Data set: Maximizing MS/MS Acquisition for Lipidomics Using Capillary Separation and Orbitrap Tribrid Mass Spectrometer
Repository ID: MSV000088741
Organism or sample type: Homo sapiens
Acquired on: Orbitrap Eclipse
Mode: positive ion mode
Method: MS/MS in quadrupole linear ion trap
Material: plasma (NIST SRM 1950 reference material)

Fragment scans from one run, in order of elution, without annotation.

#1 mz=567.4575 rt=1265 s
Large (above 25% of base peak): 104.1111 | Medium (5-25%): 105.1131,184.0080 | Small (below 5%): 125.0030

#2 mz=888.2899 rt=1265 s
Large (above 25% of base peak): 310.3200 | Medium (5-25%): 81.0250,83.0340,95.1230,97.1320,99.1370,109.0421,212.2401,267.1260 | Small (below 5%): 110.9581,127.0620,151.1870,194.2050,249.2490,266.1820,292.1571,311.0350

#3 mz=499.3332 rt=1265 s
Large (above 25% of base peak): 387.2730,443.3030 | Small (below 5%): 184.0650,331.0530,481.3100

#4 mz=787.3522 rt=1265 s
Large (above 25% of base peak): 95.1040,310.3040,314.2940,315.3430,771.3911 | Medium (5-25%): 81.0660,83.0471,97.1050,109.0650,155.9840,169.1270,184.0500,267.2990,292.2780,489.9590 | Small (below 5%): 68.9540,71.0330,85.0690,111.0730,113.1170,123.0911,174.0670,184.9880,249.2390,313.8850,314.9440,604.1490

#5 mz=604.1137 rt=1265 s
Large (above 25% of base peak): 83.1070,144.0730,490.0161,534.0200 | Medium (5-25%): 73.9601,100.1380,125.9710 | Small (below 5%): 61.8850,413.7220,455.7981,470.7310,497.7830,559.9800,560.3240,561.9990

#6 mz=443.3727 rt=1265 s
Large (above 25% of base peak): 149.0600,203.0680,221.0430,239.0120,299.0521,387.1620 | Medium (5-25%): 56.9830,69.0630,71.0260,72.9730,81.0550,90.9550,111.1491,119.0740,121.0330,123.0780,135.0700,137.0340,139.0580,165.0420,167.0540,185.2101,201.0571,229.1530,279.1441,285.0180,331.1290,354.9091,355.3200,425.3181 | Small (below 5%): 99.0351,107.1170,151.1381,161.1441,275.0620,357.0620

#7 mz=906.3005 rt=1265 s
Large (above 25% of base peak): 81.0870,83.0051,95.0900,100.1190,109.0540,183.9840,194.0810,212.2070,224.9721,354.9500,359.1091,429.0700,590.0060 | Medium (5-25%): 97.0150,104.1160,122.0211,212.7571,221.2210,226.0861,239.1881,261.9230,279.9890,284.9321,295.2411,299.1520,310.1400,337.9740,345.1140,355.2780,427.0130,429.4460,578.3740,590.3790,608.6100,695.0101,795.1041

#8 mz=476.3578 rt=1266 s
Large (above 25% of base peak): 149.0000,166.9230,221.0930,224.9860,239.0441,295.0890,299.0251,369.1681,381.3021 | Medium (5-25%): 73.0311,91.0751,117.0071,227.0670,281.0440,285.0570,313.0310,339.4220,354.9890,364.1381 | Small (below 5%): 158.8870,199.1581,265.2790,283.0861,307.2420,308.0960,355.3600,363.1180,420.2740

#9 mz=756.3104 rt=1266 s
Large (above 25% of base peak): 184.1010,314.2851 | Medium (5-25%): 85.1090,102.1100,103.1400,119.0470,571.6381,738.3530 | Small (below 5%): 71.0760,82.9971,86.0391,103.9691,119.9920,226.0860,313.3430,314.7711,382.8140,504.2281,551.0081,570.3260,583.0370

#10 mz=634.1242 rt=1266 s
Large (above 25% of base peak): 95.0250,156.1001 | Medium (5-25%): 66.9631,130.0991,138.0280,174.0830,552.0290 | Small (below 5%): 69.0141,93.0951,121.0770,184.0330,356.8231,383.6810,399.1080,399.9990,425.8711,440.8990,467.9210,509.9450,510.8800,524.9500

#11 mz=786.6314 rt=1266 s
Large (above 25% of base peak): 184.0621,770.3671 | Medium (5-25%): 185.0320 | Small (below 5%): 86.1020,313.8611,771.1121

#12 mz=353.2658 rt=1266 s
Large (above 25% of base peak): 56.9921,241.0340,297.2130 | Medium (5-25%): 68.9960,70.9510,80.9940,83.0140,85.0430,95.1180,97.0831,99.0310,100.0661,101.1121,111.1520,121.1100,123.0481,135.1100,149.0440,163.1060,177.1400,199.0450,265.1080,269.1400,335.2670 | Small (below 5%): 66.9791,104.9700,132.8961,165.1041,166.9150,171.1551,189.1351,193.2180,195.0391,201.0860,295.2440,317.2220

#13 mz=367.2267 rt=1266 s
Large (above 25% of base peak): 56.9621,255.0741,311.1780 | Medium (5-25%): 197.0641,227.1710,283.2191,339.2250 | Small (below 5%): 237.1030,285.3050,293.1910

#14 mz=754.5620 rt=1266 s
Large (above 25% of base peak): 102.0620,119.0480,184.0681 | Medium (5-25%): 85.0590,185.0970,653.5010 | Small (below 5%): 86.1080,100.1390,129.0271

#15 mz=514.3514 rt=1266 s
Large (above 25% of base peak): 149.0520,180.9440,181.9480,201.0390,202.0580,314.3130,315.3690,403.2220,459.2470 | Medium (5-25%): 70.9810,121.0680,132.9850,150.0011,160.9971,219.0010,347.1780 | Small (below 5%): 57.0230,97.0770,97.9940,101.9761,111.0770,122.0381,134.0051,153.0070,165.0800,291.0800,297.1880,402.1441,413.3470,441.1670,458.2340,459.7740,497.5081

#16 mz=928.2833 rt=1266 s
Large (above 25% of base peak): 812.2450 | Medium (5-25%): 124.0381,159.0831,164.2100,250.1300,271.0040,450.4090,469.5310,539.0070,601.0001,657.0721,670.2051,684.0981,698.9601,712.0610,712.4620,726.7501,754.2500,783.0730,783.4310,811.4670,908.1140,910.0750 | Small (below 5%): 183.9720,202.0320,440.3630,462.3720,506.9030,539.8460,560.4050,725.0020,726.0350,738.1561,785.8690,811.8840,870.3600

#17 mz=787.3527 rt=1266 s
Large (above 25% of base peak): 95.0031,310.2900,311.3441,314.3690,315.2770,316.3231,772.3790 | Medium (5-25%): 68.9900,80.9721,83.0650,96.0701,97.0491,98.0621,109.1170,156.1060,157.0321,169.1480,183.9910,267.2040,268.1851,687.4340 | Small (below 5%): 110.1390,123.0331,125.0630,129.9420,152.0411,165.0800,170.1670,175.2001,185.0301,310.6810,489.9971,490.3060,491.1371,604.2050,771.5811

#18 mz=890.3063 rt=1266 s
Large (above 25% of base peak): 294.1850,589.9760,633.9750,872.2211 | Medium (5-25%): 83.0270,96.9960,115.8971,123.0110,154.0550,168.1960,183.9871,224.1781,267.0770,268.3270,268.8260,311.3121,312.3640,502.3990,590.4510,688.4131,707.5020,782.3561,816.2660 | Small (below 5%): 83.9490,112.1320,190.0371,251.2540,334.1350,359.0370,386.8590,617.6270,648.1490,678.6620,788.0991,832.6360,872.6410

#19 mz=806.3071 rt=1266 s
Large (above 25% of base peak): 184.0500 | Medium (5-25%): 96.0901,489.9760,490.9931,773.2930 | Small (below 5%): 85.0550,86.1070,146.9420,156.0470,157.1991,158.1270,185.1700,207.1080,295.3130,535.1130,548.4880,569.3440,603.7030,625.5240,648.4291,729.4660,746.2450

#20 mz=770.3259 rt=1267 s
Large (above 25% of base peak): 315.3080,316.3311,490.0520,533.9761 | Medium (5-25%): 83.0510,85.0770,97.0900,111.1320,184.0591,239.0901,268.3160,294.3090,314.3810,728.3480 | Small (below 5%): 69.0630,98.0630,112.0960,140.1350,198.1850,210.1091,221.0140,225.0190,295.0591,299.1350,646.2161,660.2521,688.2520

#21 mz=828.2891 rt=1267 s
Large (above 25% of base peak): 184.0690 | Medium (5-25%): 657.0490,657.3630,658.0000,770.3021 | Small (below 5%): 124.9891,550.3800,644.4540,655.9420,656.3070

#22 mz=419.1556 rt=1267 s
Large (above 25% of base peak): 71.0121,148.9881 | Medium (5-25%): 57.0471 | Small (below 5%): 254.9361,307.2040,363.2480

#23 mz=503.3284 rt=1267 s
Large (above 25% of base peak): 448.2520 | Medium (5-25%): 363.2921,392.2991,420.3541,447.3620 | Small (below 5%): 120.9810,123.1500,133.1440,140.1230,141.9651,145.0110,149.0870,159.0040,281.0871,282.0891,298.9640,299.7440,300.1051,313.6920,334.8551,340.4101,364.1981,375.9021,381.2760,391.1920,391.9320,415.9960,419.3580,419.9950,476.4181,486.4041

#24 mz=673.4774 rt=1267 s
Large (above 25% of base peak): 119.0581,184.0361 | Medium (5-25%): 120.0981 | Small (below 5%): 86.0800,121.0110,656.4310

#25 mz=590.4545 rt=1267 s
Large (above 25% of base peak): 89.0160,133.0691,165.1500,239.9911,291.1090,449.2980,530.5121,531.4460 | Medium (5-25%): 90.0510,94.9691,121.0621,130.0281,146.9490,176.9930,181.0740,183.8820,184.2120,197.0821,211.0891,231.1410,247.1950,250.2930,267.1900,275.3411,278.2910,309.0981,364.0610,430.0381,449.7660,461.2620,467.1670,477.9741,485.4610,534.4120,572.4360,573.5601

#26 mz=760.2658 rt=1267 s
Large (above 25% of base peak): 183.9931,239.2041,282.1440 | Medium (5-25%): 86.0860,149.0681,166.9510,299.0650,301.0300,358.8150,360.9920,386.9160,416.9520,554.9770 | Small (below 5%): 71.0460,81.1171,109.0510,220.9660,225.1490,238.2030,299.9230,345.0050,345.7821,354.8150,355.1370,357.2671,359.6801,401.7810,402.6910,416.0190,428.4820,428.8340,431.0360,443.8620,505.1140,589.8890,674.9631

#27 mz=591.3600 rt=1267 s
Large (above 25% of base peak): 429.0970,479.2451,535.3510 | Medium (5-25%): 373.0051,373.3720,485.3250,573.5340 | Small (below 5%): 66.9200,81.0310,89.0860,97.0980,133.0960,149.0140,183.9650,263.2560,316.9901,327.2080,423.1030,479.7780,534.9540

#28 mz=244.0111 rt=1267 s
Large (above 25% of base peak): 55.0021,72.9830,83.0380,159.8951 | Medium (5-25%): 84.9450,112.0070,157.9940,216.0010 | Small (below 5%): 57.9340,102.0420,114.0781,117.0140,130.0110,131.9190,161.9970,169.9111,188.0931,198.1970,214.0260,226.0080

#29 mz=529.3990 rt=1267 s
Large (above 25% of base peak): 104.1320,184.0520 | Medium (5-25%): 473.3520,511.4950 | Small (below 5%): 102.0630,258.1320,284.2730,346.3080,417.1711

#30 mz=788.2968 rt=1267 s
Large (above 25% of base peak): 310.2881,314.3580,315.3120,771.3420 | Medium (5-25%): 95.0680,156.0540,184.0660,267.2621 | Small (below 5%): 69.0041,81.0330,83.1200,85.1210,109.1450,111.0490,123.1311,169.1330,266.2410,292.1770,490.0140

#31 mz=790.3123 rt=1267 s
Large (above 25% of base peak): 184.1790,268.2250,294.3350,490.0360,491.0941,534.0010,534.9580,773.3370 | Medium (5-25%): 69.0150,70.9500,74.0351,83.0090,84.1060,84.9950,98.1120,120.9920,127.1061,169.9340,182.0280,185.0781,195.9601,295.0260,310.2650,312.3051,429.7250,490.5020,535.4330,605.1431,608.4600,661.3651,675.3030,689.1290,703.0870,703.4590,729.5880,732.6680

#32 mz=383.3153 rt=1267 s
Large (above 25% of base peak): 56.9880,67.0230,71.0760,81.0401,83.0660,85.0670,95.0220,97.0370,109.1291,111.1151,123.1430,327.0960 | Medium (5-25%): 54.9530,69.0721,93.1170,98.0641,99.1290,113.0960,119.0560,127.0831,135.0751,137.1020,151.1600,163.0080,197.0201,213.1680,221.2411,249.2801,267.1760,283.2120,285.3010,323.1931,365.2810 | Small (below 5%): 175.1420,194.9690,301.2030

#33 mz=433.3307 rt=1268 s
Large (above 25% of base peak): 56.9310,71.0550,85.0871,102.0981,119.0420,123.0970,143.0871,148.9841,202.1330,216.0400,265.2150,285.1971,339.2700,378.2290,416.4060 | Medium (5-25%): 57.9420,71.9840,84.0771,85.9790,95.0490,120.0890,121.1400,135.0440,141.1220,149.9870,165.0891,166.0161,184.0820,193.0681,203.0370,317.9281,322.0680,357.3130,377.1911,380.8160,385.1910

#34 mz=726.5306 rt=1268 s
Large (above 25% of base peak): 74.0080,119.0441,184.0851 | Medium (5-25%): 543.5440,585.5750,673.4980 | Small (below 5%): 68.9660,70.8950,83.0191,86.0881,123.1111,128.8400,135.0330,142.9621,202.2090,211.1840,228.9740,263.0670,286.2260,290.9520,291.3220,294.2850,385.2050,433.2930,458.3621,459.1140,481.1040,533.9250,540.5790,567.4070,653.5151,655.5150,668.2740,690.4390,705.1900,708.4280

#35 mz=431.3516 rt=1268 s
Large (above 25% of base peak): 165.0130,167.0460,361.0190 | Medium (5-25%): 56.9880,68.9950,72.9830,83.0491,85.0360,91.0231,97.0841,111.0830,119.1610,123.0421,125.1310,133.0341,134.9950,139.0310,149.0560,150.9910,176.9190,189.1750,193.0670,202.9290,207.1540,217.2420,221.0471,231.1271,235.0390,343.0211,344.8460,358.9090,360.0700,374.9670,375.2990,413.3441 | Small (below 5%): 80.9800

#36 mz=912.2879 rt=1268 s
Large (above 25% of base peak): 142.0950 | Medium (5-25%): 88.0270,88.8990,142.8300,143.1790,255.0681,281.3340,435.1280,469.9550,528.1021,591.0981,599.6510,678.5171,722.3641,752.5121,764.9970,894.3680 | Small (below 5%): 158.9880,184.1210,250.7640,349.3551,356.8530,398.9170,400.7170,426.7910,445.2231,559.2961,571.9011,587.8680,696.0680,711.9810,720.1910,730.3700,781.9350,782.4450,854.2410

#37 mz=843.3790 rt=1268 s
Large (above 25% of base peak): 74.0201,184.0180,616.9030,657.0470 | Medium (5-25%): 85.9620,110.9940,124.9980,192.9621,287.2341,292.2800,322.2851,478.7270,508.2951,520.5330,536.4140,541.0720,571.9740,575.8070,599.1350,599.4910,600.9020,603.5450,616.1250,626.2861,655.2941,655.9940,656.4000,660.5640,669.1891,688.0220,695.1631,727.0840,740.0540,769.3930,775.4020,825.5220

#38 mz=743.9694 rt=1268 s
Large (above 25% of base peak): 266.3040,412.7281,454.7780,496.8170,511.7370,512.1091,538.9130,620.8591 | Medium (5-25%): 81.0681,83.0851,95.1171,98.0220,109.1380,120.9371,123.0000,238.2671,248.1900,357.0011,384.7591,411.7580,426.9821,428.5031,429.2010,441.7720,468.8611,469.6801,470.0220,483.8680,484.2821,489.9030,490.2591,525.9140,534.0910,578.9910,702.0520 | Small (below 5%): 71.0530

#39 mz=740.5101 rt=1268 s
Large (above 25% of base peak): 119.0680,183.9730 | Medium (5-25%): 69.9440,86.0300,133.0770,147.1181,328.2291,363.0110,555.0190,557.3680,607.2170,611.5530,653.3650,722.4980 | Small (below 5%): 110.9590,124.0040,135.0190,185.0281,283.8030,314.6971,409.1550,410.2430,498.3350,519.4191,544.0220,546.2040,555.3800,578.7300,593.5710,621.2710,649.6000,655.6770,663.6020,690.6330,705.6080,707.8240

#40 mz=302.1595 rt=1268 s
Large (above 25% of base peak): 99.0410 | Medium (5-25%): 54.9411,102.0291,123.1020,141.1310,213.1450 | Small (below 5%): 56.9690,69.0240,81.0010,85.0781,95.1020,163.0260,201.8980,202.2060,227.1261
